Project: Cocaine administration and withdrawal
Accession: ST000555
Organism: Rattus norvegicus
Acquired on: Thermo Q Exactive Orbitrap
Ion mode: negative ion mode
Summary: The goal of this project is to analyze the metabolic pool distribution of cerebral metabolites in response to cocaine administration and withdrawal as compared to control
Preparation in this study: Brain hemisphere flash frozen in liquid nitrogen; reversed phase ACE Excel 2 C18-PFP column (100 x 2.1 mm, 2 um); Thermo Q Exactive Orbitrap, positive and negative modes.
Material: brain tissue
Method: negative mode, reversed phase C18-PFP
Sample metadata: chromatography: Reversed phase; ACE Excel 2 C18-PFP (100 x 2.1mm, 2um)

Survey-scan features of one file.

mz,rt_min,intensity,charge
503.3,5.00,5.4e3,-
343.3,5.00,2.3e4,-
465.4,5.00,1.1e4,1
268.2,5.00,1.1e4,-
287.1,5.00,7.9e3,-
893.9,5.00,6.1e3,-
504.4,5.00,5.8e3,-
979.2,5.00,5.8e3,-
574.3,5.00,5.5e3,-
292.1,5.01,2.4e4,-
556.9,5.01,1.3e4,-
464.4,5.01,1.2e4,-
490.3,5.01,1.1e4,-
703.3,5.01,7.0e3,-
349.2,5.01,6.6e3,-
837.0,5.01,6.6e3,-
384.4,5.01,6.1e3,-
673.3,5.01,5.4e3,-
257.2,5.02,3.8e4,-
453.1,5.02,2.8e4,1
539.0,5.02,2.5e4,1
513.2,5.02,2.3e4,-
429.3,5.02,2.0e4,-
921.2,5.02,1.9e4,-
597.1,5.02,1.9e4,1
903.3,5.02,1.8e4,1
239.2,5.02,1.8e4,-
505.2,5.02,1.6e4,1
575.0,5.02,1.4e4,-
383.4,5.02,1.3e4,-
619.0,5.02,1.2e4,-
860.7,5.02,1.1e4,-
217.2,5.02,1.1e4,-
966.5,5.02,9.8e3,1
552.7,5.02,9.8e3,-
473.3,5.02,7.6e3,-
443.3,5.02,6.8e3,-
553.7,5.02,6.7e3,-
700.2,5.02,6.6e3,1
906.4,5.02,6.2e3,-
601.2,5.02,5.7e3,-
610.8,5.02,5.4e3,-
284.9,5.03,3.7e4,-
211.1,5.03,2.1e4,1
313.3,5.03,1.5e4,-
995.8,5.03,1.0e4,-
530.9,5.03,9.6e3,-
596.6,5.03,9.0e3,-
215.1,5.03,8.0e3,-
953.0,5.03,6.7e3,-
621.3,5.03,5.3e3,-
285.2,5.03,2.4e4,1
195.1,5.03,2.3e4,-
449.2,5.03,2.1e4,-
184.1,5.03,1.6e4,-
532.4,5.03,7.7e3,-
531.4,5.03,7.5e3,-
986.5,5.03,7.4e3,-
151.1,5.03,7.2e3,-
478.3,5.03,6.4e3,-
614.3,5.03,6.3e3,-
763.5,5.03,5.7e3,1
470.5,5.03,5.4e3,-
963.2,5.03,5.3e3,-
235.2,5.04,3.3e4,1
227.2,5.04,3.1e4,1
341.3,5.04,2.0e4,-
418.3,5.04,9.1e3,-
342.3,5.04,8.0e3,-
829.8,5.04,7.3e3,-
980.0,5.04,6.8e3,-
908.5,5.04,6.7e3,-
511.3,5.04,6.0e3,-
629.3,5.04,5.2e3,-
607.4,5.05,2.8e4,1
392.7,5.05,1.7e4,-
872.5,5.05,8.1e3,-
477.3,5.05,7.2e3,-
509.3,5.05,7.1e3,-
991.4,5.05,6.4e3,-
534.6,5.05,5.7e3,-
414.3,5.05,5.6e3,-
946.2,5.05,5.5e3,-
858.2,5.06,1.1e4,-
392.4,5.06,7.0e3,-
689.2,5.06,6.6e3,-
455.4,5.06,5.8e3,-
525.2,5.06,5.6e3,-
524.3,5.06,5.5e3,-
289.1,5.06,5.5e3,-
369.3,5.06,5.5e3,-
398.6,5.06,5.3e3,-
353.2,5.06,1.4e4,-
459.5,5.06,1.1e4,-
274.1,5.06,9.5e3,-
955.3,5.06,9.3e3,-
996.8,5.06,8.4e3,-
205.2,5.06,7.6e3,-
564.4,5.06,5.8e3,-
905.2,5.06,5.4e3,-
813.1,5.06,5.4e3,-
692.7,5.06,5.4e3,-
194.2,5.07,3.6e4,-
206.3,5.07,1.3e4,-
962.3,5.07,7.9e3,-
740.1,5.07,7.8e3,-
988.8,5.07,7.1e3,-
957.1,5.07,5.3e3,-
185.1,5.08,2.9e4,-
291.2,5.08,1.8e4,-
356.6,5.08,1.1e4,-
992.8,5.08,7.7e3,-
186.2,5.08,7.6e3,-
495.3,5.08,7.2e3,-
206.7,5.08,6.8e3,-
801.7,5.08,6.5e3,-
642.7,5.08,6.5e3,1
958.9,5.08,5.8e3,-
714.6,5.08,5.4e3,-
883.8,5.08,5.4e3,-
673.5,5.08,5.3e3,-
360.9,5.08,1.6e4,1
385.3,5.08,1.3e4,-
516.5,5.08,9.8e3,-
617.2,5.08,6.6e3,-
935.0,5.08,6.0e3,-
720.9,5.08,5.3e3,-
517.3,5.09,2.0e4,1
258.2,5.09,8.1e3,-
368.3,5.09,7.2e3,-
480.4,5.09,6.8e3,-
326.3,5.09,6.6e3,-
960.8,5.09,6.2e3,-
613.3,5.09,6.1e3,-
481.3,5.09,6.1e3,-
633.3,5.09,5.6e3,-
699.5,5.09,5.4e3,-
209.2,5.10,2.5e4,1
145.0,5.10,1.4e4,-
603.2,5.10,8.1e3,-
506.9,5.10,6.6e3,-
265.2,5.10,2.5e4,-
245.2,5.10,1.3e4,-
498.4,5.10,1.2e4,-
979.5,5.10,1.2e4,-
412.3,5.10,1.2e4,-
367.3,5.10,9.0e3,-
885.6,5.10,6.9e3,-
949.6,5.10,6.9e3,-
315.3,5.11,2.5e4,-
861.0,5.11,1.0e4,-
895.8,5.11,9.5e3,-
431.4,5.11,8.6e3,-
675.2,5.11,8.3e3,-
980.2,5.11,6.6e3,-
897.3,5.11,5.5e3,-
463.2,5.12,2.8e4,1
301.1,5.12,2.3e4,1
900.4,5.12,1.3e4,-
769.4,5.12,7.4e3,-
470.2,5.12,7.2e3,-
444.2,5.12,7.1e3,-
715.3,5.12,6.9e3,-
288.1,5.13,1.7e4,-
233.2,5.13,1.3e4,-
432.3,5.13,9.4e3,-
703.3,5.13,7.5e3,-
909.7,5.13,7.4e3,-
981.1,5.13,6.6e3,-
906.2,5.13,5.8e3,-
228.9,5.13,2.3e4,-
337.2,5.13,1.8e4,-
492.9,5.13,1.7e4,-
329.2,5.13,1.7e4,-
947.5,5.13,8.2e3,-
362.4,5.13,7.7e3,-
890.4,5.13,7.3e3,-
731.4,5.13,6.5e3,-
764.4,5.13,6.5e3,1
972.4,5.13,6.3e3,-
751.4,5.13,6.1e3,-
461.3,5.13,6.1e3,-
989.7,5.13,5.5e3,-
716.3,5.13,5.5e3,-
290.3,5.14,3.5e4,-
740.5,5.14,1.5e4,1
784.9,5.14,1.4e4,-
479.3,5.14,1.4e4,-
417.3,5.14,1.2e4,-
430.2,5.14,9.4e3,-
807.1,5.14,8.9e3,-
420.7,5.14,8.0e3,-
975.4,5.14,7.1e3,-
744.4,5.14,6.5e3,1
718.6,5.14,5.8e3,-
275.3,5.14,5.7e3,-
722.1,5.14,5.5e3,-
448.4,5.15,3.1e4,-
235.2,5.15,2.2e4,-
679.1,5.15,1.9e4,1
304.3,5.15,1.7e4,-
701.3,5.15,1.1e4,-
871.3,5.15,7.7e3,-
898.7,5.15,7.2e3,-
950.6,5.15,5.6e3,-
457.3,5.15,3.2e4,1
513.2,5.15,7.3e3,-
380.4,5.15,6.6e3,-
901.8,5.15,6.2e3,-
831.9,5.15,5.7e3,-
739.0,5.15,5.6e3,-
721.5,5.15,5.5e3,-
900.1,5.15,5.5e3,-
884.5,5.15,5.5e3,-
861.0,5.16,2.7e4,-
402.2,5.16,2.6e4,-
856.3,5.16,1.5e4,-
475.2,5.16,1.5e4,1
601.6,5.16,9.9e3,-
305.3,5.16,9.8e3,-
834.3,5.16,9.2e3,-
955.3,5.16,8.2e3,-
354.3,5.16,7.8e3,-
948.7,5.16,7.7e3,-
974.8,5.16,7.3e3,-
930.4,5.16,6.9e3,-
832.7,5.16,6.6e3,-
723.1,5.16,6.6e3,-
868.1,5.16,6.2e3,-
892.6,5.16,5.8e3,-
632.8,5.16,5.8e3,-
141.0,5.16,5.7e3,-
512.7,5.16,5.5e3,-
445.5,5.17,2.3e4,-
294.0,5.17,2.3e4,-
381.3,5.17,2.3e4,-
203.2,5.17,1.7e4,-
483.2,5.17,1.4e4,-
936.3,5.17,1.2e4,-
628.3,5.17,1.1e4,-
506.3,5.17,1.0e4,-
169.0,5.17,1.0e4,-
886.1,5.17,9.8e3,-
451.4,5.17,9.1e3,-
522.4,5.17,8.8e3,-
732.4,5.17,8.3e3,-
344.3,5.17,8.1e3,-
163.1,5.17,7.9e3,-
907.3,5.17,7.7e3,-
617.5,5.17,7.3e3,-
942.2,5.17,7.1e3,-
799.4,5.17,6.7e3,-
697.5,5.17,6.6e3,-
623.2,5.17,6.4e3,1
437.2,5.17,6.3e3,-
292.2,5.17,3.4e4,-
964.6,5.17,3.1e4,-
951.4,5.17,1.7e4,-
468.7,5.17,1.2e4,-
433.4,5.17,1.1e4,-
411.3,5.17,1.1e4,-
759.3,5.17,1.1e4,-
361.2,5.17,1.0e4,-
694.7,5.17,9.7e3,-
935.4,5.17,9.3e3,-
484.5,5.17,9.3e3,-
95.0,5.17,9.3e3,-
93.0,5.17,8.8e3,-
655.3,5.17,8.8e3,-
426.3,5.17,8.6e3,-
795.1,5.17,8.2e3,-
970.3,5.17,8.2e3,-
559.2,5.17,8.1e3,-
555.4,5.17,7.8e3,-
943.8,5.17,7.4e3,-
967.6,5.17,7.0e3,-
419.2,5.17,6.9e3,-
460.3,5.17,6.8e3,-
812.6,5.17,6.7e3,-
138.0,5.17,6.0e3,-
263.2,5.18,2.9e4,-
705.2,5.18,2.1e4,-
994.9,5.18,2.1e4,-
727.6,5.18,1.5e4,-
916.3,5.18,1.4e4,-
427.5,5.18,1.3e4,-
363.2,5.18,1.3e4,-
766.3,5.18,1.2e4,-
264.4,5.18,1.1e4,-
755.3,5.18,6.8e3,-
509.2,5.18,6.8e3,-
111.0,5.18,6.7e3,-
417.2,5.19,2.8e4,-
446.6,5.19,2.7e4,-
428.1,5.19,2.0e4,-
385.1,5.19,1.3e4,-
878.4,5.19,1.1e4,-
453.3,5.19,1.0e4,-
439.4,5.19,9.8e3,-
384.4,5.19,9.4e3,-
816.4,5.19,7.9e3,-
489.3,5.19,7.4e3,-
993.3,5.19,7.2e3,-
207.1,5.19,6.4e3,-
929.9,5.19,5.3e3,-
976.9,5.19,5.2e3,-
291.2,5.19,1.9e4,-
370.2,5.19,1.8e4,-
266.3,5.19,1.3e4,-
454.3,5.19,1.0e4,-
377.2,5.19,9.8e3,-
901.3,5.19,9.1e3,-
481.4,5.19,7.2e3,-
289.1,5.19,6.8e3,-
306.3,5.19,6.4e3,-
473.3,5.19,6.3e3,-
782.6,5.19,6.3e3,-
926.2,5.19,6.1e3,-
870.0,5.19,5.4e3,-
826.8,5.19,5.4e3,-
447.3,5.20,1.5e4,-
890.2,5.20,1.5e4,-
645.4,5.20,1.0e4,-
389.3,5.20,7.7e3,-
961.3,5.20,7.5e3,1
531.4,5.20,7.2e3,-
885.2,5.20,6.9e3,-
923.7,5.20,6.4e3,-
758.8,5.20,6.0e3,-
195.2,5.20,5.7e3,-
658.7,5.20,5.3e3,-
550.4,5.20,5.3e3,-
277.3,5.21,3.4e4,-
895.0,5.21,2.4e4,-
387.1,5.21,2.4e4,1
541.4,5.21,1.1e4,-
856.9,5.21,1.1e4,-
870.9,5.21,8.1e3,-
372.2,5.21,7.4e3,-
422.4,5.21,6.9e3,-
985.2,5.21,6.8e3,-
500.7,5.21,6.6e3,-
882.4,5.21,6.5e3,-
477.4,5.21,5.7e3,-
461.2,5.21,2.5e4,-
416.2,5.21,1.6e4,-
932.0,5.21,1.5e4,-
321.4,5.21,1.3e4,-
953.9,5.21,9.3e3,-
914.3,5.21,7.5e3,-
466.6,5.21,7.0e3,-
539.2,5.21,6.8e3,-
813.5,5.21,6.4e3,1
420.2,5.21,6.1e3,-
692.4,5.21,5.8e3,-
478.5,5.21,5.7e3,-
653.5,5.21,5.3e3,-
381.0,5.22,3.4e4,-
872.6,5.22,3.4e4,-
403.2,5.22,2.5e4,-
356.0,5.22,1.7e4,-
461.4,5.22,1.5e4,-
348.9,5.22,1.4e4,-
315.2,5.22,1.1e4,-
971.1,5.22,1.0e4,-
866.5,5.22,1.0e4,-
307.2,5.22,9.9e3,-
932.3,5.22,9.3e3,-
791.3,5.22,8.8e3,-
491.2,5.22,8.5e3,-
828.2,5.22,8.1e3,-
969.3,5.22,7.8e3,-
821.5,5.22,7.5e3,-
771.1,5.22,7.4e3,-
731.7,5.22,5.8e3,-
681.7,5.22,5.6e3,-
238.3,5.23,2.3e4,-
910.3,5.23,2.1e4,1
371.1,5.23,1.9e4,-
978.7,5.23,1.9e4,1
944.1,5.23,1.7e4,-
375.2,5.23,1.5e4,-
413.3,5.23,1.4e4,-
565.5,5.23,1.3e4,-
448.8,5.23,1.0e4,-
729.0,5.23,8.5e3,-
308.4,5.23,8.0e3,-
350.2,5.23,8.0e3,-
396.4,5.23,7.8e3,-
158.1,5.23,7.5e3,-
933.7,5.23,7.4e3,-
524.4,5.23,7.3e3,-
436.4,5.23,7.2e3,-
650.8,5.23,7.1e3,-
327.3,5.23,6.7e3,-
366.3,5.23,5.9e3,-
474.1,5.23,2.3e4,-
547.0,5.23,2.1e4,-
343.3,5.23,1.7e4,-
937.6,5.23,1.4e4,-
